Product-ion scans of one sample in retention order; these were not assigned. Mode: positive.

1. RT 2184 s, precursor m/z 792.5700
183.9923 30
184.9902 3
401.3228 2
521.4353 3
522.3362 3
605.5530 12
606.5620 19
607.5554 100
608.1684 5
609.4480 4
623.5905 2
650.5318 4
651.5264 29
733.4874 17
773.7322 2
774.5781 5

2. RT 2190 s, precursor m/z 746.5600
184.0245 100
185.0133 24
186.0016 9
359.2641 6
362.2240 57
385.2713 24
386.2791 3
388.2581 24
390.3144 2
605.5538 7
622.5424 2
728.5518 14

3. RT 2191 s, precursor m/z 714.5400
184.0358 100
476.3915 2
502.3433 3
573.5047 83
574.1388 3
654.4810 5
655.4910 18

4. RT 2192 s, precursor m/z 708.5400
184.0354 100
185.0272 32
186.0244 15
350.2232 25
359.2386 10
652.4580 10
690.5297 5

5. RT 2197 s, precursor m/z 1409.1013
685.6174 2
703.6268 65
704.6461 7
705.7872 7
706.6044 79
717.6229 4
720.5714 10
886.7155 2
887.7191 3
888.9442 9
889.6851 100

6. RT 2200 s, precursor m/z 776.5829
184.0324 62
184.7927 2
392.2991 2
506.4805 11
550.3936 2
577.5853 21
591.5997 100
635.5665 92
758.6170 8

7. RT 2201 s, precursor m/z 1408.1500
686.6185 4
687.6334 3
702.7413 2
703.6113 57
704.6122 100
705.6096 52
886.6534 21
887.6954 59
888.6876 50

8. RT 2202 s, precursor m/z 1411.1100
686.6360 4
703.6160 24
704.6366 72
705.6429 36
706.6198 42
707.5967 78
708.5510 45
709.4290 2
718.6509 4
720.6426 4
721.6582 10
722.6615 5
792.8539 3
831.6749 2
887.7019 2
889.5830 35
890.6436 100
891.6635 72
1352.1503 6

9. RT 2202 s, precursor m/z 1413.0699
705.8854 5
706.5865 95
707.5873 100
708.5568 4
709.5963 2
720.6005 13
721.6145 15
889.7211 4
890.7332 8
891.7034 3
892.6250 3
1354.0187 5

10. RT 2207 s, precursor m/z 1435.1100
703.6180 63
704.6570 4
705.7048 2
717.6848 3
728.6088 2
729.7029 3
730.6701 3
731.6230 6
732.6049 81
746.7054 8
913.7305 3
914.7875 7
915.6617 100
916.5406 2
1376.2554 2

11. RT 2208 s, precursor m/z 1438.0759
704.6080 4
705.6851 3
706.5591 97
707.6592 4
708.6179 3
720.5941 11
730.6192 3
731.5840 6
732.5713 100
733.5913 5
734.5707 6
735.6475 3
746.6921 12
889.6877 7
915.6278 7
916.7363 4
917.7339 8
918.6337 5
1379.0924 6

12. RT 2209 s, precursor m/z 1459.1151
703.6304 56
717.6992 4
756.6163 87
770.5752 7
886.7725 2
939.6698 100
940.5856 2

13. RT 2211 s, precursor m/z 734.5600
184.0265 100
185.0204 25
186.0173 11
359.2525 2
376.2541 7

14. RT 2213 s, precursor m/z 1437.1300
686.6299 3
703.5901 42
704.6211 64
705.6223 38
706.5891 19
707.6678 19
717.9027 2
718.7113 5
719.6569 2
720.5592 4
721.6573 4
730.6296 17
731.6526 23
732.6837 41
733.6395 92
734.6074 56
744.7087 3
746.6426 3
747.7542 6
748.6923 4
835.6597 2
837.7330 2
855.8202 2
887.7883 5
915.6774 42
916.6440 100
917.6934 90
1378.1870 6

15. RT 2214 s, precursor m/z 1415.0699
706.5547 43
707.5697 98
708.5835 100
709.5966 40
710.5897 3
720.5514 5
721.6124 15
722.6605 18
723.5627 5
890.6176 3
891.6669 6
892.7621 4
893.6665 2
1356.1588 6

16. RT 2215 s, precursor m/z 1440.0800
706.6049 51
707.5890 91
708.5834 49
720.5916 6
721.6119 10
722.5908 8
732.5854 55
733.6146 100
734.6212 65
746.7850 7
747.6211 12
748.6258 10
889.8445 2
890.7301 4
891.7837 4
915.7734 3
916.7522 6
917.7170 5
1381.1921 11

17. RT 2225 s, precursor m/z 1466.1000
706.6119 7
707.6307 2
732.5959 62
733.6035 100
734.6006 62
746.5908 9
747.6287 15
748.5912 8
759.6329 4
760.6940 8
915.7256 4
916.7672 7
917.6659 4
1407.1012 6

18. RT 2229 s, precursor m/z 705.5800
184.0213 100
185.0004 33
186.0046 14
687.6109 22

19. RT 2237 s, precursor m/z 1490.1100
706.6812 5
707.7242 5
708.6915 3
732.5953 87
733.6005 7
734.6498 2
746.6512 12
756.6613 5
757.6735 5
758.6081 100
759.5438 2
772.7153 12
782.6597 5
783.6616 7
784.6565 5
915.6780 7
941.7891 5
1431.1483 8

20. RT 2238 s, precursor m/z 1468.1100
703.7051 38
704.6947 26
706.7286 2
707.6715 5
732.6116 35
733.5848 81
734.5870 100
735.5930 77
736.6663 31
746.8426 4
747.7208 12
748.7145 17
749.6752 9
750.7354 3
760.7434 3
761.6713 4
762.6589 4
764.5966 46
765.6029 39
778.6008 5
779.6295 4
917.6871 8
918.8026 7
947.6891 37
948.7332 55
1409.2283 7

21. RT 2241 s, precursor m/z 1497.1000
703.6246 3
706.6316 3
707.5610 5
732.6053 100
733.5972 93
746.6260 12
747.6722 11
764.6056 95
765.6072 95
778.7303 8
779.6298 15
790.6552 6
791.6792 9
794.7389 5
915.7480 7
916.8195 5
947.6632 3
948.6920 5
977.7677 7
1438.1919 11

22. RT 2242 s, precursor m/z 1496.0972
706.5315 4
732.5741 78
746.6732 11
764.5828 100
765.6144 2
778.6068 10
790.6332 7
915.6470 7
947.7111 4
1437.1768 6

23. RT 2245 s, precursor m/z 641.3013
249.1626 4
267.2005 72
339.9532 23
584.3248 18
585.3460 8
622.9200 4
624.2088 100
624.8632 2

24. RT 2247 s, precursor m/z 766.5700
184.0281 100
185.0289 16
186.0224 5
525.3625 5
526.3841 3
625.5595 20
707.5385 3

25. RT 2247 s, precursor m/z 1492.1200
732.5930 62
733.6042 90
734.6032 48
746.6689 7
747.6212 12
748.6832 9
758.6109 58
759.6188 100
760.5962 73
761.3612 3
772.6746 7
773.6415 15
774.6965 9
916.6536 3
917.7323 3
941.8685 3
942.7716 6
943.7395 3
1433.1483 14

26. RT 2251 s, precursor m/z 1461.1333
703.6232 53
704.2462 2
717.7630 3
728.4691 7
729.6074 11
732.5934 9
754.5948 3
755.6373 5
757.5980 2
758.6141 87
772.6773 9
915.6598 7
941.6802 100

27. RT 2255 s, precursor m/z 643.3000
249.2558 2
267.2585 52
268.2578 12
269.2712 16
340.0311 7
341.0372 5
342.0088 15
587.5199 2
625.4222 11
626.3088 100

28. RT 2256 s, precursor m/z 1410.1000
678.6160 36
685.7749 3
686.7183 4
692.6736 4
703.6631 72
704.6602 64
705.7079 2
706.6178 81
707.6097 77
708.5677 2
717.7642 4
718.6232 6
720.6044 9
721.6250 7
732.7024 31
733.5797 4
746.6350 7
831.7703 2
861.6494 2
889.7208 84
890.7012 100
891.7473 2
915.6888 3
1351.1846 6
1392.2979 3

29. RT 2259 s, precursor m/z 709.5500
184.0051 100
185.0082 44
186.0198 35
187.0182 6
625.4639 3

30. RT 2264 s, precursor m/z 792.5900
184.0067 100
185.0003 10
185.9818 3
525.3727 4
526.3499 3
605.5629 5
606.5820 8
607.5933 42
609.2502 3
623.5198 5
651.5719 8
733.4660 6
774.6264 3

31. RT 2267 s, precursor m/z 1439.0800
706.6202 76
707.6245 94
720.5942 11
721.7004 8
732.6138 98
733.6614 100
734.6794 3
746.8011 14
747.6405 13
792.7013 2
889.6150 7
890.7450 7
915.8572 2
916.7605 13
917.7587 3
1380.1309 12

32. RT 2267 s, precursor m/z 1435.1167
703.6259 57
732.5911 84
746.6808 10
915.6509 100

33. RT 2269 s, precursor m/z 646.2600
184.0837 7
267.2769 13
268.3219 19
269.2517 38
281.2419 35
309.2961 5
311.3447 13
336.4026 9
341.3278 11
342.2130 7
343.0555 10
362.3249 8
364.2002 17
375.9016 7
390.3652 7
455.2470 5
503.4996 5
548.7627 29
575.4103 5
584.6051 5
589.5002 17
590.8087 5
610.6881 8
611.5529 13
627.5353 32
628.4396 100
629.3491 79
637.2446 20

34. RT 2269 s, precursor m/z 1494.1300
730.6569 3
732.6711 25
733.7038 92
734.6347 87
735.6149 70
736.5856 19
746.6511 3
747.7289 15
748.7434 14
749.6669 7
758.7062 21
759.6403 54
760.6289 100
761.6261 69
762.6268 36
773.7158 12
774.6025 16
775.7278 8
776.6940 4
790.7872 3
791.7040 5
846.7417 3
916.6888 4
918.7365 6
944.6793 4
973.9492 3
974.7771 3
1435.1227 16

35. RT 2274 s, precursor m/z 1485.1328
685.6980 3
703.6068 55
717.7275 2
732.7242 4
733.6882 3
752.5374 5
753.6083 4
782.6330 90
783.5255 3
796.6815 7
906.7622 2
965.6975 100
966.7600 2
1426.1760 2

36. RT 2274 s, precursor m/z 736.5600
104.8854 3
104.8896 2
116.0228 2
145.1786 3
184.0731 100
185.0768 32
186.0778 41
187.0810 9
230.0997 3
248.1468 3
309.3463 3
365.4051 3
480.8882 2
517.5146 3
533.5040 2
693.4882 3
713.5693 2

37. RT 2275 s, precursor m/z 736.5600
184.0142 100
184.9971 45
186.0168 49
187.0138 12
595.5670 6
677.5894 4
718.6661 2

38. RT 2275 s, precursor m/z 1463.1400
681.8950 6
703.6454 18
704.7045 33
705.7588 60
717.8641 7
718.6661 15
730.6287 52
731.6819 20
732.7280 24
733.6987 16
734.5986 3
750.4053 2
756.5509 17
758.7062 43
759.7361 100
760.6750 42
761.4624 14
774.6111 9
784.6910 6
799.0101 6
889.6863 4
915.6392 8
916.8224 23
917.8212 9
941.7523 19
942.8319 83
943.7582 25

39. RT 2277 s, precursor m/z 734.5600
184.0663 100
185.0376 33
186.0312 13

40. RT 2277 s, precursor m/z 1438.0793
705.7277 3
706.5907 95
720.6448 13
732.5891 100
733.6138 5
734.6208 2
746.6165 16
889.6375 4
915.6493 6
917.6615 2
1379.0698 6

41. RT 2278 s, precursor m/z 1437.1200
678.5144 6
679.5870 10
685.7008 3
686.7090 4
687.7872 5
693.4954 4
703.6490 24
704.6028 62
705.6876 40
718.8153 3
732.6019 50
733.6007 92
734.5806 34
746.7367 13
747.6876 6
748.6920 12
758.8816 9
759.6542 13
773.5563 3
837.8794 8
858.5922 3
888.7458 4
915.6552 35
916.6343 100
917.7599 66
918.8816 3
1378.1549 15
1419.0564 2

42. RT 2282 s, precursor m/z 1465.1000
706.6490 3
707.6226 4
732.6028 100
733.6080 98
746.6349 13
747.6296 13
758.5812 4
759.6698 4
915.7170 5
916.7081 4
1406.1266 4

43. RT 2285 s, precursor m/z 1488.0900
705.5963 3
706.5732 73
720.5745 10
732.6496 5
756.6722 7
758.7337 3
782.5898 100
783.6490 6
784.7072 3
796.6260 13
889.6580 6
965.7512 6
967.6963 2
1429.0547 6

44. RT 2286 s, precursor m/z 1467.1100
706.7151 3
707.6624 4
708.5923 3
732.6151 39
733.6006 91
734.6161 100
735.5986 46
746.5981 5
747.5953 12
748.6758 15
749.6450 5
758.7676 2
759.6576 4
760.6774 5
761.7427 2
916.6652 3
917.6759 6
918.6904 3
1408.0811 9

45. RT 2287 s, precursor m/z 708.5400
184.0152 100
185.0030 35
186.0038 15
652.4302 3

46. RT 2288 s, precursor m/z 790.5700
184.0103 30
524.3296 4
605.5841 100
606.2128 4
649.5532 93
650.1656 4
730.5408 3

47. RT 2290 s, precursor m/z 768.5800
184.0131 100
185.0089 23
185.9994 7
627.5714 11

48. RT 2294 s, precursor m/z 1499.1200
716.6965 3
717.5967 3
732.6064 57
733.6057 47
734.7473 3
746.6580 13
747.6102 8
766.6125 99
767.6298 100
780.6365 8
781.7668 8
782.6865 5
783.6902 3
792.7423 3
793.6658 4
915.8406 4
916.7104 7
950.7645 3
1440.2145 7

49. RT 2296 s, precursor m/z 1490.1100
707.7635 3
732.5988 89
746.6819 10
758.6355 100
772.7291 11
783.6755 2
915.7408 4
941.7129 5
1431.1401 8

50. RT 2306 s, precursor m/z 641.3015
249.2225 3
267.2203 80
339.9994 23
623.1263 5
624.2634 100

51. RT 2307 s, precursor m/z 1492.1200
732.6102 54
733.6068 98
734.6212 53
746.6750 5
747.6547 12
748.7494 7
758.6228 59
759.6340 100
760.6340 64
761.3655 2
772.6989 6
773.7211 10
774.7424 7
915.7261 3
916.7942 4
917.7891 4
942.7878 3
943.8153 6
1433.1370 9

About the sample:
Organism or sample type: Homo sapiens
Mass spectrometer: LTQ Orbitrap Velos
Study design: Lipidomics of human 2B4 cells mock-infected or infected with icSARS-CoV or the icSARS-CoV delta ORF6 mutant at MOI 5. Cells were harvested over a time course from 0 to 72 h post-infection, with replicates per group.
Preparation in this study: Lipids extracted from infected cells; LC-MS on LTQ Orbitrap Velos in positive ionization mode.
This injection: strain: 2B4; dose: MOI 5; treatment: icSARS-CoV delta ORF6 mutant infection; material: cells; method: lipidomics, positive ionization, LTQ Orbitrap Velos; time: 24 h post-infection
Dataset: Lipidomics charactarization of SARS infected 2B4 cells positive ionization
